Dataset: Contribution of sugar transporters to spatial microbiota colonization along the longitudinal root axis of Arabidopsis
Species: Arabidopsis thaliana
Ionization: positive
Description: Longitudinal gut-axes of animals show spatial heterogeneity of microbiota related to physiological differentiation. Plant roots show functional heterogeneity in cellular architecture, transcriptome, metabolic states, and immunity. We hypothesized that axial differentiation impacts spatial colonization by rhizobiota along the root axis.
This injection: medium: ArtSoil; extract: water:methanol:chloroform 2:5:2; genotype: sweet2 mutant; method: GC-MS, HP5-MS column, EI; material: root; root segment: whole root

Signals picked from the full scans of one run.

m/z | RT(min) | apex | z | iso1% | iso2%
173.0 | 18.52 | 2.3e3 | - | - | -
233.1 | 18.52 | 2.6e3 | - | - | -
270.1 | 18.52 | 2.5e3 | - | - | -
387.1 | 18.55 | 1.1e4 | 1 | 35 | -
389.1 | 18.55 | 5.7e3 | 1 | 32 | 20
305.1 | 18.55 | 3.1e3 | - | - | -
432.2 | 18.55 | 2.2e3 | - | - | -
299.1 | 18.55 | 2.0e4 | 1 | 25 | 16
217.1 | 18.55 | 1.3e4 | - | - | -
191.0 | 18.55 | 1.0e4 | 1 | 22 | -
246.1 | 18.55 | 2.8e3 | - | - | -
433.2 | 18.55 | 2.5e3 | 1 | 45 | 27
343.1 | 18.56 | 3.1e3 | 1 | 36 | -
332.1 | 18.56 | 2.6e3 | - | - | -
91.0 | 18.60 | 3.6e3 | - | - | -
243.1 | 18.60 | 2.9e3 | - | - | -
245.1 | 18.60 | 3.0e3 | - | - | -
169.0 | 18.60 | 2.1e3 | - | - | -
221.0 | 18.63 | 6.1e3 | 1 | 27 | 20
295.1 | 18.63 | 2.8e3 | 1 | 33 | 22
204.1 | 18.64 | 1.0e4 | - | - | -
361.1 | 18.64 | 2.7e3 | 1 | 34 | 19
245.0 | 18.69 | 2.1e3 | - | - | -
129.0 | 18.71 | 4.9e3 | - | - | -
201.0 | 18.71 | 2.3e3 | - | - | -
430.2 | 18.77 | 5.7e3 | 1 | 32 | 25
360.1 | 18.77 | 5.1e3 | - | - | -
520.3 | 18.77 | 2.8e3 | - | - | -
245.0 | 18.77 | 2.8e3 | - | - | -
205.0 | 18.77 | 4.1e3 | - | - | -
361.1 | 18.78 | 2.1e3 | - | - | -
165.1 | 18.89 | 5.1e3 | 1 | 18 | -
204.1 | 18.95 | 1.7e4 | - | - | -
157.0 | 18.95 | 2.2e3 | - | - | -
361.2 | 18.95 | 7.5e3 | 1 | 37 | 18
215.0 | 19.00 | 3.0e3 | 1 | 26 | -
130.0 | 19.01 | 5.9e3 | - | - | -
289.1 | 19.01 | 3.1e3 | - | - | -
407.2 | 19.01 | 3.0e3 | 1 | 42 | 16
243.1 | 19.01 | 2.7e3 | - | - | -
259.1 | 19.01 | 2.3e3 | - | - | -
115.0 | 19.03 | 3.4e3 | - | - | -
101.0 | 19.03 | 2.2e3 | - | - | -
117.0 | 19.03 | 1.6e4 | 1 | 13 | -
129.0 | 19.03 | 7.6e3 | - | - | -
231.1 | 19.03 | 6.0e3 | - | - | -
155.0 | 19.03 | 4.0e3 | - | - | -
183.0 | 19.03 | 3.9e3 | - | - | -
232.1 | 19.03 | 2.9e3 | - | - | -
273.1 | 19.04 | 1.6e4 | 1 | 23 | 12
363.2 | 19.04 | 1.4e4 | 1 | 36 | 17
191.0 | 19.04 | 1.3e4 | 1 | 18 | -
319.2 | 19.04 | 6.6e3 | 1 | 32 | 17
157.0 | 19.04 | 5.6e3 | - | - | -
245.1 | 19.04 | 4.6e3 | - | - | -
189.0 | 19.04 | 4.3e3 | - | - | -
257.1 | 19.04 | 4.0e3 | 1 | 29 | -
143.0 | 19.04 | 3.6e3 | - | - | -
229.1 | 19.04 | 3.0e3 | - | - | -
159.0 | 19.04 | 2.6e3 | - | - | -
247.1 | 19.04 | 2.4e3 | 1 | 26 | -
83.0 | 19.04 | 2.3e3 | - | - | -
163.0 | 19.04 | 2.2e3 | - | - | -
383.4 | 19.04 | 6.0e3 | 1 | 34 | 19
97.0 | 19.04 | 2.1e3 | - | - | -
161.0 | 19.06 | 2.6e3 | - | - | -
116.0 | 19.06 | 3.1e3 | - | - | -
172.1 | 19.10 | 1.4e4 | - | - | -
103.0 | 19.10 | 8.8e3 | - | - | -
169.0 | 19.10 | 7.1e3 | - | - | -
84.1 | 19.10 | 4.1e3 | - | - | -
100.0 | 19.10 | 3.3e3 | - | - | -
156.0 | 19.10 | 2.6e3 | - | - | -
82.0 | 19.10 | 2.4e3 | - | - | -
271.1 | 19.10 | 7.0e3 | 1 | 27 | -
218.1 | 19.10 | 6.2e3 | - | - | -
243.1 | 19.10 | 5.9e3 | - | - | -
200.1 | 19.10 | 5.0e3 | 1 | 25 | -
219.1 | 19.10 | 3.7e3 | - | - | -
289.1 | 19.10 | 3.4e3 | - | - | -
173.1 | 19.10 | 3.1e3 | - | - | -
305.1 | 19.10 | 2.3e3 | - | - | -
229.1 | 19.10 | 2.3e3 | - | - | -
319.1 | 19.11 | 3.2e3 | - | - | -
331.1 | 19.11 | 3.1e3 | - | - | -
245.0 | 19.11 | 2.2e3 | - | - | -
205.1 | 19.12 | 6.4e3 | - | - | -
417.0 | 19.12 | 2.9e3 | 1 | 41 | -
265.0 | 19.12 | 6.2e3 | 1 | 29 | -
145.0 | 19.12 | 3.9e3 | - | - | -
399.0 | 19.12 | 3.7e3 | 1 | 38 | -
359.0 | 19.12 | 2.3e3 | 1 | 21 | -
371.1 | 19.12 | 2.1e3 | - | - | -
341.0 | 19.13 | 1.9e4 | 1 | 34 | 25
267.0 | 19.13 | 1.1e4 | 1 | 25 | 23
369.1 | 19.13 | 9.4e3 | - | - | -
415.0 | 19.13 | 8.9e3 | - | - | -
401.0 | 19.13 | 8.4e3 | 1 | 38 | 28
327.0 | 19.13 | 7.5e3 | 1 | 33 | 28
505.2 | 19.13 | 7.5e3 | 1 | 38 | 15
325.0 | 19.13 | 5.9e3 | 1 | 36 | -
416.0 | 19.13 | 4.0e3 | - | - | -
279.0 | 19.13 | 3.9e3 | - | - | -
339.0 | 19.13 | 3.3e3 | - | - | -
489.1 | 19.13 | 2.9e3 | 1 | 52 | 25
475.0 | 19.13 | 2.7e3 | 1 | 41 | -
577.2 | 19.13 | 2.3e3 | - | - | -
87.0 | 19.13 | 2.1e3 | - | - | -
370.1 | 19.13 | 3.9e3 | - | - | -
461.0 | 19.13 | 2.9e3 | - | - | -
433.1 | 19.13 | 2.1e3 | 1 | 28 | -
91.0 | 19.24 | 3.3e3 | - | - | -
217.1 | 19.25 | 1.2e4 | - | - | -
129.0 | 19.25 | 5.2e3 | - | - | -
205.1 | 19.25 | 3.6e3 | - | - | -
204.1 | 19.26 | 1.0e4 | - | - | -
175.0 | 19.26 | 2.3e3 | - | - | -
361.1 | 19.27 | 2.3e3 | 1 | 40 | -
219.1 | 19.28 | 2.3e3 | - | - | -
206.1 | 19.31 | 3.3e3 | - | - | -
91.0 | 19.32 | 4.7e3 | - | - | -
371.3 | 19.33 | 6.1e3 | 1 | 28 | 11
361.1 | 19.45 | 5.2e3 | 1 | 33 | 19
267.0 | 19.46 | 4.0e3 | - | - | -
179.0 | 19.48 | 2.4e3 | - | - | -
295.1 | 19.51 | 3.0e3 | 1 | 34 | 26
221.0 | 19.51 | 5.9e3 | 1 | 24 | 19
142.0 | 19.51 | 3.2e3 | - | - | -
260.1 | 19.51 | 2.7e3 | 1 | 28 | 18
273.1 | 19.51 | 2.4e3 | - | - | -
100.0 | 19.51 | 2.1e3 | - | - | -
218.1 | 19.51 | 1.1e4 | - | - | -
246.1 | 19.51 | 9.4e3 | 1 | 28 | 13
232.1 | 19.51 | 7.8e3 | 1 | 28 | 10
345.2 | 19.51 | 4.2e3 | - | - | -
128.0 | 19.51 | 3.8e3 | - | - | -
219.1 | 19.51 | 3.7e3 | - | - | -
355.1 | 19.51 | 3.3e3 | 1 | 38 | 21
373.2 | 19.51 | 2.9e3 | - | - | -
70.0 | 19.51 | 2.5e3 | - | - | -
157.0 | 19.51 | 2.2e3 | - | - | -
116.0 | 19.51 | 2.2e3 | - | - | -
68.0 | 19.52 | 2.7e3 | - | - | -
132.0 | 19.58 | 4.5e3 | - | - | -
117.0 | 19.58 | 7.6e3 | 1 | 15 | -
397.3 | 19.58 | 4.7e3 | 1 | 36 | 8
145.0 | 19.58 | 3.3e3 | - | - | -
204.1 | 19.67 | 8.4e3 | - | - | -
230.0 | 19.75 | 3.1e3 | - | - | -
236.0 | 19.75 | 2.6e3 | - | - | -
361.1 | 19.76 | 2.1e3 | - | - | -
227.0 | 19.76 | 2.2e3 | - | - | -
129.1 | 19.77 | 1.0e4 | - | - | -
61.0 | 19.95 | 3.6e3 | - | - | -
82.0 | 19.95 | 2.4e3 | - | - | -
287.1 | 19.95 | 2.4e3 | - | - | -
195.0 | 19.95 | 2.3e3 | - | - | -
101.0 | 19.96 | 2.0e4 | - | - | -
183.0 | 19.96 | 1.9e4 | 1 | 20 | -
227.1 | 19.96 | 1.6e4 | - | - | -
81.0 | 19.96 | 1.6e4 | - | - | -
317.1 | 19.96 | 1.6e4 | - | - | -
145.0 | 19.96 | 1.6e4 | - | - | -
163.0 | 19.96 | 1.5e4 | 1 | 19 | 16
199.0 | 19.96 | 1.5e4 | 1 | 20 | -
307.1 | 19.96 | 1.5e4 | 1 | 34 | 16
175.0 | 19.96 | 1.3e4 | 1 | 21 | -
109.0 | 19.96 | 1.2e4 | 1 | 12 | -
89.0 | 19.96 | 1.2e4 | - | - | -
141.0 | 19.96 | 1.2e4 | - | - | -
127.0 | 19.96 | 1.2e4 | - | - | -
255.1 | 19.96 | 1.1e4 | - | - | -
303.1 | 19.96 | 1.1e4 | - | - | -
116.0 | 19.96 | 1.1e4 | - | - | -
156.0 | 19.96 | 9.5e3 | - | - | -
153.0 | 19.96 | 9.2e3 | - | - | -
181.0 | 19.96 | 8.0e3 | - | - | -
202.1 | 19.96 | 8.0e3 | - | - | -
161.1 | 19.96 | 7.8e3 | - | - | -
139.0 | 19.96 | 7.7e3 | - | - | -
187.1 | 19.96 | 7.3e3 | - | - | -
99.0 | 19.96 | 6.6e3 | - | - | -
275.1 | 19.96 | 6.5e3 | 1 | 21 | -
335.1 | 19.96 | 6.5e3 | 1 | 28 | 24
234.1 | 19.96 | 6.4e3 | - | - | -
185.0 | 19.96 | 6.0e3 | - | - | -
228.1 | 19.96 | 5.9e3 | - | - | -
83.0 | 19.96 | 5.8e3 | - | - | -
167.0 | 19.96 | 5.7e3 | - | - | -
256.1 | 19.96 | 5.3e3 | - | - | -
88.0 | 19.96 | 4.4e3 | - | - | -
67.0 | 19.96 | 4.3e3 | - | - | -
465.2 | 19.96 | 3.9e3 | - | - | -
140.0 | 19.96 | 3.5e3 | - | - | -
182.1 | 19.96 | 3.1e3 | - | - | -
375.1 | 19.96 | 3.1e3 | 1 | 38 | -
405.1 | 19.96 | 2.7e3 | 1 | 44 | -
378.2 | 19.96 | 2.7e3 | - | - | -
125.0 | 19.96 | 2.6e3 | - | - | -
449.2 | 19.96 | 2.3e3 | - | - | -
466.2 | 19.96 | 2.2e3 | - | - | -
435.2 | 19.96 | 1.9e4 | - | - | -
142.0 | 19.96 | 1.6e4 | - | - | -
177.0 | 19.96 | 1.6e4 | 1 | 19 | 16
113.0 | 19.96 | 1.4e4 | - | - | -
292.1 | 19.96 | 1.4e4 | - | - | -
102.1 | 19.96 | 1.3e4 | - | - | -
173.0 | 19.96 | 1.3e4 | - | - | -
267.0 | 19.96 | 1.3e4 | - | - | -
115.0 | 19.96 | 1.2e4 | - | - | -
265.0 | 19.96 | 1.2e4 | 1 | 25 | -
201.1 | 19.96 | 1.1e4 | - | - | -
318.2 | 19.96 | 1.0e4 | - | - | -
327.0 | 19.96 | 9.0e3 | 1 | 35 | -
242.1 | 19.96 | 8.9e3 | - | - | -
304.1 | 19.96 | 8.6e3 | - | - | -
289.1 | 19.96 | 8.1e3 | - | - | -
343.0 | 19.96 | 7.7e3 | 1 | 33 | -
464.3 | 19.96 | 7.6e3 | - | - | -
279.1 | 19.96 | 7.5e3 | - | - | -
463.2 | 19.96 | 7.3e3 | - | - | -
151.0 | 19.96 | 6.6e3 | - | - | -
277.1 | 19.96 | 6.6e3 | - | - | -
505.2 | 19.96 | 6.3e3 | 1 | 39 | 22
87.0 | 19.96 | 6.2e3 | - | - | -
359.1 | 19.96 | 6.1e3 | - | - | -
85.0 | 19.96 | 5.6e3 | - | - | -
373.1 | 19.96 | 5.6e3 | - | - | -
374.2 | 19.96 | 5.3e3 | - | - | -
111.0 | 19.96 | 5.1e3 | - | - | -
467.2 | 19.96 | 5.0e3 | 1 | 44 | 21
377.1 | 19.96 | 4.3e3 | - | - | -
154.1 | 19.96 | 4.2e3 | - | - | -
268.0 | 19.96 | 4.0e3 | - | - | -
278.1 | 19.96 | 4.0e3 | - | - | -
269.0 | 19.96 | 3.9e3 | - | - | -
114.0 | 19.96 | 3.8e3 | - | - | -
417.1 | 19.96 | 3.6e3 | 1 | 33 | 25
403.0 | 19.96 | 3.6e3 | 1 | 27 | -
235.1 | 19.96 | 3.4e3 | 1 | 24 | -
290.1 | 19.96 | 3.3e3 | - | - | -
174.0 | 19.96 | 3.1e3 | - | - | -
481.2 | 19.96 | 3.1e3 | 1 | 38 | 22
310.1 | 19.96 | 2.9e3 | - | - | -
310.9 | 19.96 | 2.3e3 | 1 | 24 | -
421.2 | 19.96 | 2.3e3 | 1 | 44 | -
393.1 | 19.96 | 2.2e3 | - | - | -
381.1 | 19.96 | 2.2e3 | 1 | 32 | -
288.1 | 19.96 | 2.1e3 | - | - | -
503.2 | 19.96 | 1.8e4 | 1 | 51 | -
369.1 | 19.96 | 1.3e4 | 1 | 41 | 30
401.0 | 19.96 | 1.0e4 | 1 | 29 | -
415.0 | 19.96 | 9.8e3 | 1 | 44 | -
325.0 | 19.96 | 6.3e3 | 1 | 36 | -
399.0 | 19.96 | 4.5e3 | 1 | 43 | -
339.0 | 19.96 | 4.4e3 | - | - | -
280.1 | 19.96 | 3.5e3 | - | - | -
475.0 | 19.96 | 3.2e3 | 1 | 45 | -
489.1 | 19.96 | 3.1e3 | 1 | 41 | -
461.0 | 19.96 | 2.8e3 | 1 | 47 | -
413.0 | 19.96 | 2.4e3 | 1 | 40 | -
379.2 | 19.96 | 2.3e3 | - | - | -
251.0 | 19.96 | 2.3e3 | - | - | -
213.0 | 19.96 | 2.2e3 | - | - | -
263.1 | 19.97 | 5.7e3 | - | - | -
270.1 | 19.97 | 5.1e3 | - | - | -
197.0 | 19.98 | 1.3e4 | 1 | 20 | -
285.0 | 20.00 | 2.5e3 | - | - | -
284.1 | 20.00 | 6.7e3 | - | - | -
111.1 | 20.01 | 5.2e3 | - | - | -
70.1 | 20.01 | 3.2e3 | - | - | -
139.1 | 20.01 | 2.7e3 | - | - | -
239.2 | 20.01 | 2.0e4 | 1 | 17 | -
201.1 | 20.01 | 9.5e3 | - | - | -
313.2 | 20.01 | 6.6e3 | 1 | 25 | -
83.1 | 20.01 | 5.3e3 | - | - | -
97.0 | 20.01 | 4.9e3 | - | - | -
71.1 | 20.01 | 4.6e3 | - | - | -
247.1 | 20.01 | 4.2e3 | - | - | -
95.1 | 20.01 | 3.5e3 | - | - | -
98.0 | 20.01 | 3.2e3 | - | - | -
84.0 | 20.01 | 3.0e3 | - | - | -
297.2 | 20.01 | 2.4e3 | - | - | -
112.1 | 20.01 | 2.3e3 | - | - | -
329.3 | 20.02 | 6.0e3 | 1 | 26 | -
213.1 | 20.02 | 4.6e3 | 1 | 22 | -
213.1 | 20.10 | 6.5e3 | 1 | 21 | -
132.0 | 20.10 | 5.3e3 | - | - | -
159.0 | 20.10 | 4.9e3 | - | - | -
84.0 | 20.10 | 3.8e3 | - | - | -
172.0 | 20.10 | 3.3e3 | - | - | -
201.1 | 20.10 | 1.2e4 | 1 | 21 | -
143.0 | 20.10 | 5.4e3 | - | - | -
145.0 | 20.10 | 5.4e3 | - | - | -
247.1 | 20.10 | 5.1e3 | 1 | 20 | -
169.1 | 20.10 | 4.7e3 | - | - | -
70.1 | 20.10 | 4.2e3 | - | - | -
231.1 | 20.10 | 4.2e3 | - | - | -
91.0 | 20.10 | 3.5e3 | - | - | -
139.1 | 20.10 | 3.4e3 | - | - | -
229.1 | 20.10 | 3.2e3 | - | - | -
82.1 | 20.10 | 3.2e3 | - | - | -
246.1 | 20.10 | 3.0e3 | - | - | -
171.0 | 20.10 | 2.6e3 | - | - | -
228.1 | 20.10 | 2.6e3 | - | - | -
215.1 | 20.10 | 2.5e3 | - | - | -
129.0 | 20.10 | 1.2e4 | - | - | -
313.2 | 20.10 | 9.6e3 | 1 | 32 | -
111.1 | 20.10 | 8.8e3 | - | - | -
329.2 | 20.10 | 7.5e3 | 1 | 35 | -
71.1 | 20.10 | 7.1e3 | - | - | -
97.0 | 20.10 | 6.1e3 | - | - | -
98.0 | 20.10 | 5.0e3 | - | - | -
156.0 | 20.10 | 4.0e3 | - | - | -
157.0 | 20.10 | 4.0e3 | - | - | -
113.0 | 20.10 | 3.9e3 | - | - | -
123.0 | 20.10 | 2.6e3 | - | - | -
170.0 | 20.10 | 2.5e3 | - | - | -
110.0 | 20.10 | 2.2e3 | - | - | -
117.0 | 20.11 | 9.3e3 | - | - | -
83.1 | 20.11 | 7.4e3 | - | - | -
85.1 | 20.11 | 5.1e3 | - | - | -
95.1 | 20.11 | 4.7e3 | - | - | -
109.1 | 20.11 | 3.3e3 | - | - | -
99.1 | 20.11 | 3.2e3 | - | - | -
421.1 | 20.11 | 2.6e3 | - | - | -
469.4 | 20.11 | 2.2e3 | 1 | 44 | 15
185.1 | 20.11 | 6.8e3 | - | - | -
112.1 | 20.11 | 4.0e3 | - | - | -
81.0 | 20.11 | 3.9e3 | - | - | -
173.1 | 20.11 | 3.4e3 | - | - | -
297.2 | 20.11 | 2.7e3 | - | - | -
203.0 | 20.11 | 2.7e3 | - | - | -
386.2 | 20.11 | 2.6e3 | 1 | 32 | -
367.3 | 20.11 | 2.4e3 | 1 | 25 | -
296.1 | 20.11 | 2.3e3 | - | - | -
363.2 | 20.13 | 2.7e3 | 1 | 33 | 25
197.0 | 20.15 | 2.2e3 | - | - | -
314.1 | 20.16 | 2.1e3 | - | - | -
295.1 | 20.33 | 2.6e3 | 1 | 32 | 25
221.1 | 20.33 | 5.9e3 | 1 | 23 | 18
356.2 | 20.43 | 2.6e3 | 1 | 38 | 22
271.1 | 20.51 | 2.2e3 | - | - | -
361.2 | 20.51 | 6.0e3 | 1 | 35 | 16
242.0 | 20.51 | 3.7e3 | - | - | -
314.1 | 20.51 | 2.5e3 | - | - | -
243.0 | 20.52 | 2.1e3 | - | - | -
156.0 | 20.53 | 2.2e3 | - | - | -
389.0 | 20.53 | 2.6e3 | - | - | -
179.0 | 20.53 | 2.4e3 | - | - | -
451.1 | 20.53 | 5.4e3 | 1 | 48 | 23
348.1 | 20.54 | 4.7e3 | 1 | 37 | 17
355.1 | 20.54 | 3.8e3 | 1 | 38 | 23
259.1 | 20.54 | 3.5e3 | 1 | 25 | 14
373.0 | 20.54 | 2.4e3 | - | - | -
83.1 | 20.57 | 8.1e3 | - | - | -
202.1 | 20.57 | 6.1e3 | - | - | -
84.1 | 20.57 | 5.6e3 | - | - | -
97.1 | 20.57 | 5.0e3 | - | - | -
157.0 | 20.57 | 2.8e3 | - | - | -
112.1 | 20.57 | 1.4e4 | - | - | -
71.1 | 20.57 | 1.4e4 | - | - | -
70.1 | 20.57 | 1.4e4 | - | - | -
113.1 | 20.57 | 7.5e3 | 1 | 15 | -
203.1 | 20.57 | 5.1e3 | - | - | -
98.0 | 20.57 | 5.0e3 | - | - | -
139.1 | 20.57 | 3.8e3 | - | - | -
166.1 | 20.57 | 3.3e3 | - | - | -
158.1 | 20.57 | 2.7e3 | - | - | -
82.0 | 20.57 | 2.4e3 | - | - | -
121.0 | 20.57 | 2.2e3 | - | - | -
143.0 | 20.58 | 4.8e3 | - | - | -
243.1 | 20.58 | 3.7e3 | - | - | -
297.2 | 20.58 | 3.1e3 | - | - | -
125.0 | 20.58 | 2.9e3 | - | - | -
72.1 | 20.58 | 2.4e3 | - | - | -
315.1 | 20.58 | 2.2e3 | - | - | -
169.0 | 20.58 | 4.5e3 | - | - | -
271.1 | 20.58 | 4.2e3 | 1 | 28 | -
116.0 | 20.58 | 2.6e3 | - | - | -
218.1 | 20.66 | 7.3e3 | - | - | -
129.0 | 20.66 | 7.2e3 | - | - | -
169.1 | 20.66 | 5.0e3 | - | - | -
271.1 | 20.66 | 5.0e3 | 1 | 32 | 24
243.1 | 20.66 | 3.9e3 | - | - | -
494.2 | 20.66 | 3.7e3 | 1 | 43 | 24
319.1 | 20.66 | 3.5e3 | 1 | 32 | 21
333.1 | 20.66 | 3.4e3 | 1 | 33 | 19
189.0 | 20.66 | 3.3e3 | - | - | -
245.0 | 20.66 | 3.1e3 | - | - | -
305.1 | 20.66 | 2.7e3 | - | - | -
160.0 | 20.66 | 2.4e3 | - | - | -
451.2 | 20.66 | 2.2e3 | 1 | 48 | 29
245.1 | 20.67 | 3.1e3 | - | - | -
219.0 | 20.67 | 3.7e3 | - | - | -
117.0 | 20.71 | 1.1e4 | 1 | 12 | -
361.2 | 20.71 | 9.8e3 | 1 | 35 | -
425.4 | 20.71 | 6.1e3 | 1 | 34 | 14
132.0 | 20.71 | 5.7e3 | - | - | -
145.1 | 20.71 | 5.2e3 | - | - | -
